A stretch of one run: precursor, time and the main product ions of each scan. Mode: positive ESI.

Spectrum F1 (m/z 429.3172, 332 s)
104.108 6
166.043 9
174.118 9
177.023 7
194.984 6
209.031 12
260.892 6
261.132 7
310.193 9
312.939 9
317.185 6
339.218 6
345.124 7
358.230 9
362.908 7
364.658 6
407.734 11
429.320 100

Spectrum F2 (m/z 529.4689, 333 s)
104.105 36
121.100 5
123.118 4
184.072 62
185.077 30
186.077 21
187.077 5
260.116 5
276.229 66
277.229 15
343.317 5
348.019 5
483.234 7
507.266 5
510.523 5
526.264 6
526.378 100
527.381 27

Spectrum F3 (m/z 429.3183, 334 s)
86.098 8
149.043 7
197.010 7
223.116 8
239.990 7
268.996 7
288.906 7
292.191 6
308.081 6
334.988 7
352.916 8
364.654 8
365.155 10
379.655 8
390.964 6
392.053 8
403.844 6
429.318 100

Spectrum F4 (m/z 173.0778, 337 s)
130.965 7
132.005 6
133.928 4
148.975 11
149.937 11
167.099 10
173.080 100

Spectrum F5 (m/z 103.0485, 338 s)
75.009 4
79.018 17
88.022 100
91.027 4
97.027 51

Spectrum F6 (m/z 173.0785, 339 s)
131.931 10
132.005 5
149.941 10
173.076 100

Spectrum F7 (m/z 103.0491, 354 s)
79.017 57
85.109 4
88.022 100
89.026 6
90.018 6
97.027 59
99.972 6

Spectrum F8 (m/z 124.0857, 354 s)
107.054 6
124.087 100

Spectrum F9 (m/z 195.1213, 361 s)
125.079 78
135.044 84
135.114 47
139.079 69
140.998 55
184.119 100
190.958 41
195.124 86

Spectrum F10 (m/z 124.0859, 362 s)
123.038 6
123.089 13
123.938 6
124.035 5
124.061 9
124.085 100

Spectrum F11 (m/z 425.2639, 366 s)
143.020 14
167.043 17
216.933 12
217.032 9
290.939 20
331.225 8
348.856 8
349.121 9
367.192 43
368.195 13
375.461 9
388.026 12
388.131 12
402.762 10
404.779 8
422.770 10
423.415 11
425.268 100

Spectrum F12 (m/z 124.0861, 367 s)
109.031 11
124.085 100

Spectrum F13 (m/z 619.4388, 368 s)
93.068 3
197.026 3
224.938 3
289.948 4
319.055 3
321.011 3
322.997 3
416.903 3
424.751 4
444.828 4
461.209 5
462.951 5
562.115 4
563.009 3
565.220 4
565.363 4
572.938 5
619.441 100

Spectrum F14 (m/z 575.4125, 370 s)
80.949 9
135.009 4
148.120 4
172.066 4
287.952 4
293.004 3
305.248 3
333.019 4
354.184 4
367.191 5
435.405 4
475.570 5
478.322 4
502.143 4
503.549 5
515.045 4
540.519 10
575.414 100

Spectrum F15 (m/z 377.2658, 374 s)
82.073 4
133.090 3
149.013 6
163.149 3
166.965 3
195.123 12
196.127 3
199.006 3
220.957 3
315.127 3
315.803 3
316.894 3
319.189 4
327.149 4
333.083 3
337.198 3
375.266 4
377.266 100

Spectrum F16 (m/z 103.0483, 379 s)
79.018 19
88.002 7
88.023 100
88.099 9
97.028 52
98.029 7
100.032 9
103.047 6

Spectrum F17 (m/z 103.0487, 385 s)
82.022 7
88.023 100
97.027 75
100.033 12
103.050 8

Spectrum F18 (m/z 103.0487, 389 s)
79.018 32
82.906 6
84.959 2
88.022 100
88.067 4
97.028 38

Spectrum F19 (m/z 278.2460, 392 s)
81.066 8
95.086 13
109.095 8
123.115 10
146.027 9
151.145 10
165.161 8
166.053 9
205.164 9
207.174 8
218.105 17
231.144 10
236.885 10
245.162 13
254.945 12
261.211 9
263.234 9
278.247 100

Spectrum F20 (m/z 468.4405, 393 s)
80.945 7
86.095 7
102.088 12
162.972 8
173.083 9
184.070 10
211.997 6
309.880 7
311.284 20
329.322 8
340.805 8
367.189 7
368.354 29
369.357 9
374.390 7
413.062 9
466.242 9
468.443 100

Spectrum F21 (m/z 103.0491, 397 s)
79.017 39
88.023 100
88.108 7
97.029 18
100.031 13
103.046 16

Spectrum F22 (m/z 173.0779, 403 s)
132.001 15
149.944 14
167.946 7
173.075 100

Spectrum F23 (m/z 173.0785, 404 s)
128.102 7
130.064 10
131.927 7
149.012 8
150.024 11
173.078 100

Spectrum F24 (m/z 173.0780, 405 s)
130.941 11
131.928 14
133.050 11
149.939 4
150.020 11
151.060 6
164.086 7
168.899 5
173.077 100

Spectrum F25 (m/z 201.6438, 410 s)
141.030 21
170.121 14
174.894 14
178.783 13
178.863 14
178.979 14
179.006 7
179.131 100
180.821 9
181.070 6
184.062 10
185.020 23
188.135 42
188.785 9
190.138 11
199.138 17

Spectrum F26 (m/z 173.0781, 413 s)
89.939 4
95.084 5
130.060 5
130.932 4
131.905 5
140.035 5
149.941 13
155.968 7
165.951 6
169.989 6
173.077 100

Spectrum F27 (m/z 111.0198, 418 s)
87.002 99
96.011 59
97.009 27
97.027 36
99.015 76
100.022 62
106.016 100
108.028 45
109.021 36

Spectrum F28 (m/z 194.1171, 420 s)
87.043 9
136.046 9
139.075 8
148.990 9
162.113 8
168.071 13
188.960 9
194.120 100

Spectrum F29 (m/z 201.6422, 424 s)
110.097 15
114.057 27
124.986 28
160.961 24
164.926 24
169.103 17
178.114 100
186.090 36
187.116 57
188.136 26
190.131 26

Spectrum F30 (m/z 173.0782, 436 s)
130.062 5
131.927 11
149.940 12
151.940 7
155.982 7
173.077 100

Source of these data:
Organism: Mus musculus
Mass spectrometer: maXis
Run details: health: autism spectrum disorder model
Dataset: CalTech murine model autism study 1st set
